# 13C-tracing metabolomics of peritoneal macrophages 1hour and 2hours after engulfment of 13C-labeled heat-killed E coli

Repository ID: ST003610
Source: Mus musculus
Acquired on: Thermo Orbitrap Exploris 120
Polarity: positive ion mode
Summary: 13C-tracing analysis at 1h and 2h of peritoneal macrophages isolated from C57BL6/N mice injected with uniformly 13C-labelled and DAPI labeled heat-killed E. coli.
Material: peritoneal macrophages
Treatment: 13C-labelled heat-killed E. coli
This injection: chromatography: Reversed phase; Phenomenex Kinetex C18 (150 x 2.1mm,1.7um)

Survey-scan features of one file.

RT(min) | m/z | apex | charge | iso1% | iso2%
3.38 | 137.082 | 1.8e5 | - | - | -
3.38 | 138.066 | 1.7e5 | - | - | -
3.38 | 101.108 | 1.7e5 | - | - | -
3.38 | 167.093 | 1.7e5 | - | - | -
3.38 | 88.076 | 1.7e5 | - | - | -
3.38 | 115.087 | 1.6e5 | - | - | -
3.38 | 125.071 | 1.5e5 | - | - | -
3.38 | 148.087 | 1.5e5 | - | - | -
3.38 | 96.068 | 1.5e5 | - | - | -
3.38 | 120.056 | 1.5e5 | - | - | -
3.38 | 142.098 | 1.4e5 | - | - | -
3.38 | 70.065 | 1.4e5 | - | - | -
3.38 | 103.087 | 1.4e5 | - | - | -
3.38 | 139.098 | 1.4e5 | - | - | -
3.38 | 142.134 | 1.3e5 | - | - | -
3.38 | 76.039 | 1.3e5 | - | - | -
3.38 | 72.081 | 1.2e5 | - | - | -
3.38 | 127.087 | 1.1e5 | - | - | -
3.38 | 121.064 | 1.1e5 | - | - | -
3.38 | 108.056 | 1.0e5 | - | - | -
3.38 | 156.077 | 1.0e5 | - | - | -
3.38 | 164.118 | 9.6e4 | - | - | -
3.38 | 96.056 | 9.2e4 | - | - | -
3.38 | 100.063 | 9.0e4 | - | - | -
3.38 | 218.140 | 9.0e4 | - | - | -
3.38 | 135.079 | 8.9e4 | - | - | -
3.38 | 134.071 | 8.7e4 | - | - | -
3.38 | 147.066 | 7.3e4 | - | - | -
3.38 | 195.160 | 7.3e4 | - | - | -
3.38 | 205.145 | 7.1e4 | - | - | -
3.38 | 149.095 | 7.1e4 | - | - | -
3.38 | 135.067 | 6.9e4 | - | - | -
3.38 | 177.077 | 6.9e4 | - | - | -
3.38 | 193.108 | 6.7e4 | - | - | -
3.38 | 162.103 | 6.5e4 | - | - | -
3.38 | 156.150 | 6.5e4 | - | - | -
3.38 | 129.102 | 6.4e4 | - | - | -
3.38 | 141.066 | 5.8e4 | - | - | -
3.38 | 156.113 | 5.6e4 | - | - | -
3.38 | 108.068 | 5.6e4 | - | - | -
3.38 | 174.077 | 5.5e4 | - | - | -
3.38 | 86.060 | 5.2e4 | - | - | -
3.38 | 84.056 | 5.2e4 | - | - | -
3.38 | 127.123 | 5.0e4 | - | - | -
3.38 | 157.145 | 4.9e4 | - | - | -
3.38 | 503.108 | 4.8e4 | - | - | -
3.38 | 100.040 | 4.6e4 | - | - | -
3.38 | 143.082 | 4.5e4 | - | - | -
3.38 | 537.145 | 4.7e4 | - | - | -
3.38 | 74.096 | 1.1e6 | - | - | -
3.38 | 100.112 | 1.4e5 | - | - | -
3.38 | 520.139 | 6.6e4 | - | - | -
3.39 | 216.123 | 4.6e4 | - | - | -
3.39 | 112.520 | 8.2e4 | - | - | -
3.39 | 536.190 | 5.9e4 | - | - | -
3.41 | 744.583 | 5.3e4 | - | - | -
3.42 | 220.156 | 1.3e5 | - | - | -
3.42 | 216.124 | 5.6e4 | - | - | -
3.42 | 207.160 | 5.3e4 | - | - | -
3.42 | 261.182 | 5.1e4 | - | - | -
3.43 | 507.366 | 8.6e4 | 1 | 30 | -
3.43 | 126.103 | 1.0e6 | - | - | -
3.43 | 700.557 | 7.7e4 | 1 | 60 | -
3.43 | 158.092 | 5.1e4 | - | - | -
3.44 | 140.118 | 2.8e5 | - | - | -
3.44 | 125.107 | 1.5e5 | - | - | -
3.44 | 222.171 | 9.0e4 | - | - | -
3.44 | 247.167 | 8.5e4 | - | - | -
3.44 | 234.171 | 5.9e4 | - | - | -
3.45 | 90.977 | 9.0e5 | - | - | -
3.45 | 776.233 | 1.1e5 | 1 | 69 | 64
3.45 | 832.587 | 8.8e4 | - | - | -
3.46 | 123.079 | 5.7e5 | 1 | 5 | -
3.46 | 202.109 | 1.9e5 | - | - | -
3.46 | 107.061 | 1.7e5 | - | - | -
3.46 | 656.531 | 7.9e4 | 1 | 48 | -
3.46 | 126.103 | 1.2e6 | - | - | -
3.46 | 128.118 | 1.1e6 | - | - | -
3.46 | 87.092 | 9.5e5 | 1 | 4 | -
3.46 | 97.076 | 8.9e5 | 1 | 4 | -
3.46 | 112.087 | 8.8e5 | - | - | -
3.46 | 111.092 | 7.2e5 | - | - | -
3.46 | 138.103 | 3.8e5 | - | - | -
3.46 | 99.092 | 3.2e5 | - | - | -
3.46 | 113.107 | 2.9e5 | - | - | -
3.46 | 114.103 | 2.0e5 | - | - | -
3.46 | 131.082 | 1.9e5 | - | - | -
3.46 | 137.082 | 1.4e5 | - | - | -
3.46 | 101.108 | 1.3e5 | - | - | -
3.46 | 139.098 | 1.2e5 | - | - | -
3.46 | 119.082 | 1.0e5 | - | - | -
3.46 | 100.087 | 4.6e4 | - | - | -
3.48 | 612.505 | 1.2e5 | 1 | 41 | -
3.48 | 217.105 | 5.5e4 | - | - | -
3.49 | 116.107 | 5.7e4 | - | - | -
3.49 | 609.416 | 5.3e4 | - | - | -
3.50 | 698.500 | 6.7e4 | 1 | 45 | -
3.50 | 306.895 | 5.3e4 | - | - | -
3.50 | 568.479 | 1.5e5 | 1 | 33 | -
3.51 | 112.520 | 7.2e4 | - | - | -
3.51 | 509.364 | 5.8e4 | - | - | -
3.52 | 524.452 | 1.3e5 | 1 | 32 | -
3.52 | 135.079 | 7.0e4 | - | - | -
3.52 | 529.408 | 4.9e4 | - | - | -
3.53 | 531.408 | 5.3e5 | 1 | 32 | 6
3.53 | 576.466 | 5.3e4 | - | - | -
3.53 | 480.426 | 1.2e5 | 1 | 28 | -
3.53 | 555.397 | 6.0e4 | - | - | -
3.54 | 175.098 | 1.7e5 | - | - | -
3.54 | 485.381 | 7.5e4 | - | - | -
3.55 | 553.390 | 9.0e5 | 1 | 36 | 4
3.55 | 436.400 | 1.1e5 | - | - | -
3.55 | 441.355 | 8.3e4 | - | - | -
3.56 | 498.901 | 8.2e4 | - | - | -
3.58 | 392.374 | 6.4e4 | - | - | -
3.58 | 654.516 | 5.1e4 | - | - | -
3.60 | 768.589 | 3.6e5 | 1 | 46 | 10
3.60 | 830.568 | 3.1e5 | 1 | 56 | -
3.60 | 828.552 | 2.8e5 | 1 | 49 | -
3.60 | 854.568 | 6.4e4 | 1 | 60 | -
3.60 | 423.252 | 5.4e4 | - | - | -
3.60 | 247.167 | 9.6e4 | - | - | -
3.60 | 235.166 | 7.9e4 | - | - | -
3.60 | 610.489 | 7.4e4 | - | - | -
3.60 | 818.603 | 6.6e4 | 1 | 46 | 45
3.60 | 670.611 | 6.2e4 | - | - | -
3.60 | 139.123 | 5.1e4 | - | - | -
3.60 | 99.056 | 1.2e6 | - | - | -
3.60 | 123.079 | 4.4e5 | - | - | -
3.60 | 155.129 | 3.5e5 | - | - | -
3.60 | 179.129 | 2.9e5 | - | - | -
3.60 | 161.082 | 2.8e5 | - | - | -
3.60 | 194.140 | 2.6e5 | - | - | -
3.60 | 206.140 | 1.9e5 | - | - | -
3.60 | 181.145 | 1.9e5 | - | - | -
3.60 | 208.156 | 1.6e5 | - | - | -
3.60 | 193.145 | 1.1e5 | - | - | -
3.60 | 154.098 | 9.9e4 | - | - | -
3.60 | 233.151 | 9.8e4 | - | - | -
3.60 | 200.093 | 9.8e4 | - | - | -
3.60 | 165.077 | 7.9e4 | - | - | -
3.60 | 181.108 | 7.9e4 | - | - | -
3.60 | 183.124 | 7.3e4 | - | - | -
3.60 | 222.171 | 7.1e4 | - | - | -
3.60 | 112.520 | 7.0e4 | - | - | -
3.60 | 209.103 | 6.0e4 | - | - | -
3.60 | 237.182 | 5.7e4 | - | - | -
3.60 | 168.113 | 5.7e4 | - | - | -
3.60 | 152.101 | 5.6e4 | - | - | -
3.60 | 208.119 | 5.4e4 | - | - | -
3.60 | 180.149 | 5.1e4 | - | - | -
3.60 | 171.160 | 5.0e4 | - | - | -
3.60 | 220.119 | 4.9e4 | - | - | -
3.60 | 261.182 | 4.8e4 | - | - | -
3.60 | 234.171 | 4.7e4 | - | - | -
3.61 | 202.109 | 1.4e5 | - | - | -
3.61 | 160.074 | 8.3e4 | - | - | -
3.61 | 743.576 | 5.5e4 | - | - | -
3.62 | 788.233 | 1.6e5 | - | - | -
3.62 | 790.231 | 7.5e4 | - | - | -
3.62 | 566.463 | 4.9e4 | - | - | -
3.63 | 760.446 | 6.5e4 | - | - | -
3.63 | 112.520 | 6.2e4 | - | - | -
3.64 | 789.233 | 1.1e5 | - | - | -
3.65 | 128.118 | 8.8e5 | - | - | -
3.65 | 126.103 | 7.7e5 | - | - | -
3.65 | 87.092 | 7.2e5 | - | - | -
3.65 | 122.071 | 3.9e5 | - | - | -
3.65 | 114.103 | 1.5e5 | - | - | -
3.65 | 216.125 | 7.6e4 | - | - | -
3.65 | 214.109 | 6.2e4 | - | - | -
3.65 | 173.082 | 5.8e4 | - | - | -
3.65 | 158.964 | 9.8e5 | - | - | -
3.65 | 70.065 | 1.3e5 | - | - | -
3.65 | 483.366 | 4.8e4 | - | - | -
3.65 | 791.231 | 4.8e4 | - | - | -
3.65 | 90.977 | 1.3e6 | - | - | -
3.65 | 523.379 | 5.9e4 | - | - | -
3.66 | 391.284 | 7.4e5 | 1 | 24 | -
3.66 | 149.023 | 5.0e4 | - | - | -
3.67 | 413.266 | 1.1e6 | 1 | 28 | 4
3.67 | 454.293 | 4.7e4 | - | - | -
3.67 | 128.118 | 1.2e6 | - | - | -
3.67 | 126.103 | 1.0e6 | - | - | -
3.67 | 110.071 | 9.6e5 | 1 | 5 | -
3.67 | 87.092 | 9.4e5 | - | - | -
3.67 | 97.076 | 9.0e5 | - | - | -
3.67 | 101.071 | 7.8e5 | - | - | -
3.67 | 112.087 | 7.5e5 | - | - | -
3.67 | 111.092 | 6.8e5 | - | - | -
3.67 | 123.079 | 5.2e5 | - | - | -
3.67 | 122.071 | 4.3e5 | - | - | -
3.67 | 138.103 | 3.7e5 | - | - | -
3.67 | 155.129 | 2.7e5 | - | - | -
3.67 | 99.092 | 2.6e5 | - | - | -
3.67 | 140.118 | 2.3e5 | - | - | -
3.67 | 131.082 | 2.3e5 | - | - | -
3.67 | 95.061 | 2.0e5 | - | - | -
3.67 | 152.118 | 1.9e5 | - | - | -
3.67 | 125.090 | 1.7e5 | - | - | -
3.67 | 125.107 | 1.6e5 | - | - | -
3.67 | 196.156 | 1.2e5 | - | - | -
3.67 | 142.098 | 1.1e5 | - | - | -
3.67 | 142.134 | 9.4e4 | - | - | -
3.67 | 166.134 | 8.6e4 | - | - | -
3.67 | 121.064 | 7.2e4 | - | - | -
3.67 | 119.082 | 6.4e4 | - | - | -
3.67 | 139.123 | 5.2e4 | - | - | -
3.68 | 101.035 | 4.2e5 | - | - | -
3.68 | 140.082 | 4.2e5 | - | - | -
3.68 | 136.087 | 3.5e5 | - | - | -
3.68 | 150.103 | 2.3e5 | - | - | -
3.68 | 129.066 | 2.2e5 | - | - | -
3.68 | 115.050 | 1.8e5 | - | - | -
3.68 | 160.074 | 1.2e5 | - | - | -
3.68 | 148.087 | 1.2e5 | - | - | -
3.68 | 125.071 | 1.0e5 | - | - | -
3.68 | 164.043 | 9.5e4 | - | - | -
3.68 | 96.068 | 9.3e4 | - | - | -
3.68 | 174.090 | 5.3e4 | - | - | -
3.68 | 162.090 | 4.5e4 | - | - | -
3.68 | 146.980 | 1.3e6 | - | - | -
3.68 | 82.053 | 1.4e5 | - | - | -
3.69 | 763.606 | 8.7e5 | 1 | 47 | 14
3.69 | 495.300 | 2.8e5 | 1 | 36 | -
3.69 | 388.342 | 2.3e5 | 1 | 23 | -
3.69 | 518.376 | 8.0e4 | - | - | -
3.69 | 520.811 | 8.0e4 | - | - | -
3.69 | 461.285 | 7.1e4 | - | - | -
3.69 | 656.786 | 5.6e4 | - | - | -
3.69 | 98.325 | 4.9e4 | - | - | -
3.69 | 259.190 | 4.9e4 | - | - | -
3.69 | 473.318 | 3.8e5 | 1 | 34 | -
3.69 | 434.324 | 2.3e5 | 1 | 19 | -
3.69 | 490.345 | 1.3e5 | 1 | 38 | -
3.69 | 541.356 | 1.1e5 | - | - | -
3.69 | 82.945 | 9.5e4 | - | - | -
3.69 | 813.522 | 7.1e4 | - | - | -
3.69 | 550.045 | 5.9e4 | - | - | -
3.69 | 105.043 | 5.7e4 | - | - | -
3.69 | 708.512 | 5.4e4 | - | - | -
3.69 | 75.100 | 5.4e4 | - | - | -
3.69 | 318.845 | 5.1e4 | - | - | -
3.69 | 369.428 | 4.9e4 | - | - | -
3.69 | 326.877 | 3.0e5 | - | - | -
3.69 | 462.852 | 1.4e5 | - | - | -
3.69 | 530.839 | 1.2e5 | - | - | -
3.69 | 394.864 | 7.3e4 | - | - | -
3.69 | 311.929 | 7.3e4 | - | - | -
3.69 | 447.904 | 7.3e4 | - | - | -
3.69 | 588.798 | 7.3e4 | - | - | -
3.69 | 298.882 | 7.0e4 | - | - | -
3.69 | 515.892 | 6.6e4 | - | - | -
3.69 | 731.492 | 5.4e4 | - | - | -
3.69 | 310.835 | 4.8e4 | - | - | -
3.70 | 184.889 | 2.3e5 | - | - | -
3.70 | 252.876 | 2.2e5 | - | - | -
3.70 | 243.942 | 1.9e5 | - | - | -
3.70 | 141.102 | 1.8e5 | - | - | -
3.70 | 791.540 | 1.7e5 | - | - | -
3.70 | 286.907 | 1.7e5 | - | - | -
3.70 | 107.967 | 1.4e5 | - | - | -
3.70 | 685.436 | 1.3e5 | 1 | 57 | -
3.70 | 416.373 | 1.1e5 | - | - | -
3.70 | 726.545 | 1.1e5 | 1 | 45 | -
3.70 | 379.917 | 9.2e4 | - | - | -
3.70 | 598.827 | 8.7e4 | - | - | -
3.70 | 770.851 | 8.1e4 | - | - | -
3.70 | 765.526 | 8.0e4 | 1 | 45 | -
3.70 | 242.848 | 7.9e4 | - | - | -
3.70 | 828.810 | 7.8e4 | - | - | -
3.70 | 524.826 | 7.5e4 | - | - | -
3.70 | 446.810 | 7.3e4 | - | - | -
3.70 | 816.552 | 6.4e4 | - | - | -
3.70 | 469.329 | 5.4e4 | - | - | -
3.70 | 592.814 | 5.3e4 | - | - | -
3.70 | 505.863 | 4.8e4 | - | - | -
3.70 | 514.797 | 4.6e4 | - | - | -
3.70 | 369.888 | 4.5e4 | - | - | -
3.70 | 430.914 | 1.3e6 | 1 | 8 | -
3.70 | 498.901 | 8.3e5 | 1 | 9 | -
3.70 | 566.889 | 4.6e5 | 1 | 12 | -
3.70 | 284.910 | 4.4e5 | - | - | -
3.70 | 634.876 | 2.9e5 | - | - | -
3.70 | 194.118 | 2.1e5 | - | - | -
3.70 | 692.835 | 1.9e5 | - | - | -
3.70 | 320.864 | 1.5e5 | - | - | -
3.70 | 712.489 | 1.3e5 | 1 | 47 | -
3.70 | 388.851 | 1.2e5 | - | - | -
3.70 | 760.823 | 1.2e5 | - | - | -
3.70 | 456.839 | 1.1e5 | - | - | -
3.70 | 274.881 | 1.1e5 | - | - | -
3.70 | 786.505 | 8.5e4 | - | - | -
3.70 | 752.560 | 8.5e4 | - | - | -
3.70 | 378.822 | 8.5e4 | - | - | -
3.70 | 684.803 | 8.4e4 | - | - | -
3.70 | 616.816 | 8.0e4 | - | - | -
3.70 | 402.824 | 8.0e4 | - | - | -
3.70 | 148.935 | 7.6e4 | - | - | -
3.70 | 367.991 | 7.4e4 | - | - | -
3.70 | 437.875 | 7.4e4 | - | - | -
3.70 | 178.123 | 6.3e4 | - | - | -
3.70 | 716.523 | 5.5e4 | - | - | -
3.70 | 471.105 | 5.2e4 | - | - | -
3.70 | 898.555 | 4.8e4 | - | - | -
3.71 | 176.143 | 8.6e5 | 1 | 12 | -
3.71 | 99.056 | 8.6e5 | - | - | -
3.71 | 116.144 | 8.3e5 | 1 | 7 | -
3.71 | 420.885 | 7.9e5 | 1 | 6 | 31
3.71 | 352.898 | 7.8e5 | 1 | 6 | 29
3.71 | 218.920 | 6.7e5 | - | - | -
3.71 | 488.873 | 5.8e5 | 1 | 8 | 28
3.71 | 556.860 | 3.6e5 | 1 | 9 | 28
3.71 | 136.112 | 3.5e5 | - | - | -
3.71 | 164.143 | 3.0e5 | - | - | -
3.71 | 410.856 | 3.0e5 | - | - | -
3.71 | 229.137 | 2.8e5 | - | - | -
3.71 | 80.948 | 2.7e5 | - | - | -
3.71 | 242.925 | 2.6e5 | - | - | -
3.71 | 478.844 | 2.5e5 | - | - | -
3.71 | 148.112 | 2.4e5 | - | - | -
3.71 | 624.848 | 2.4e5 | - | - | -
3.71 | 121.966 | 2.2e5 | - | - | -
3.71 | 412.853 | 2.2e5 | - | - | -
3.71 | 409.272 | 2.1e5 | 1 | 30 | -
3.71 | 342.869 | 2.0e5 | - | - | -
3.71 | 702.864 | 1.8e5 | - | - | -
3.71 | 480.841 | 1.8e5 | - | - | -
3.71 | 546.831 | 1.8e5 | - | - | -
3.71 | 344.866 | 1.8e5 | - | - | -
3.71 | 812.519 | 1.7e5 | - | - | -
3.71 | 614.819 | 1.4e5 | - | - | -
3.71 | 174.128 | 1.4e5 | - | - | -
3.71 | 178.159 | 1.3e5 | - | - | -
3.71 | 682.806 | 1.1e5 | - | - | -
3.71 | 548.828 | 1.1e5 | - | - | -
3.71 | 89.116 | 1.1e5 | - | - | -
3.71 | 103.956 | 9.6e4 | - | - | -
3.71 | 400.827 | 9.3e4 | - | - | -
3.71 | 378.900 | 9.2e4 | - | - | -
3.71 | 468.815 | 9.2e4 | - | - | -
3.71 | 626.844 | 9.1e4 | - | - | -
3.71 | 232.897 | 7.9e4 | - | - | -
3.71 | 470.812 | 7.7e4 | - | - | -
3.71 | 310.913 | 7.6e4 | - | - | -
3.71 | 446.888 | 7.3e4 | - | - | -
3.71 | 535.370 | 7.1e4 | 3 | 64 | -
3.71 | 192.138 | 6.4e4 | - | - | -
3.71 | 276.878 | 6.0e4 | - | - | -
3.71 | 839.636 | 5.5e4 | - | - | -
3.71 | 816.703 | 5.4e4 | - | - | -
3.71 | 257.168 | 5.4e4 | - | - | -
3.71 | 672.778 | 5.3e4 | - | - | -
3.71 | 334.837 | 5.2e4 | - | - | -
3.71 | 514.875 | 4.9e4 | - | - | -
3.71 | 762.820 | 4.8e4 | - | - | -
3.71 | 118.086 | 9.1e5 | - | - | -
3.71 | 808.586 | 5.0e5 | 1 | 52 | -
3.71 | 413.885 | 4.3e5 | - | - | -
3.71 | 345.898 | 4.2e5 | - | - | -
3.71 | 806.571 | 3.4e5 | 1 | 53 | -
3.71 | 481.872 | 2.5e5 | - | - | -
3.71 | 835.667 | 2.5e5 | 1 | 59 | 19
3.71 | 223.180 | 2.2e5 | - | - | -
3.71 | 335.869 | 2.0e5 | - | - | -
3.71 | 549.860 | 1.8e5 | - | - | -
3.71 | 206.894 | 1.6e5 | - | - | -
3.71 | 750.544 | 1.6e5 | - | - | -
3.71 | 202.159 | 1.5e5 | - | - | -
3.71 | 872.539 | 1.3e5 | - | - | -
3.71 | 794.570 | 1.3e5 | - | - | -
3.71 | 208.891 | 1.1e5 | - | - | -
3.71 | 158.096 | 1.1e5 | - | - | -
3.71 | 108.081 | 9.8e4 | - | - | -
3.71 | 833.651 | 9.3e4 | - | - | -
3.71 | 772.526 | 8.2e4 | - | - | -
3.71 | 833.590 | 6.0e4 | - | - | -
3.71 | 817.556 | 5.6e4 | - | - | -
3.71 | 502.293 | 5.5e4 | - | - | -
3.71 | 86.097 | 5.3e4 | - | - | -
3.71 | 738.544 | 4.6e4 | - | - | -
3.72 | 813.685 | 5.8e5 | 1 | 55 | -
3.72 | 249.915 | 4.3e5 | - | - | -
3.72 | 277.910 | 3.8e5 | - | - | -
3.72 | 222.954 | 3.7e5 | - | - | -
3.72 | 317.903 | 3.6e5 | - | - | -
3.72 | 690.507 | 3.1e5 | 1 | 49 | -
3.72 | 720.591 | 1.9e5 | - | - | -
3.72 | 811.669 | 1.8e5 | 1 | 51 | -
3.72 | 764.523 | 1.7e5 | - | - | -
3.72 | 403.856 | 1.3e5 | - | - | -
3.72 | 346.009 | 8.4e4 | - | - | -
3.72 | 788.523 | 8.3e4 | - | - | -
3.72 | 787.669 | 6.1e4 | - | - | -
3.72 | 244.181 | 1.2e6 | - | - | -
3.72 | 216.150 | 1.0e6 | - | - | -
3.72 | 242.165 | 6.7e5 | - | - | -
3.72 | 221.201 | 6.2e5 | - | - | -
3.72 | 306.895 | 5.8e5 | - | - | -
3.72 | 270.197 | 5.2e5 | - | - | -
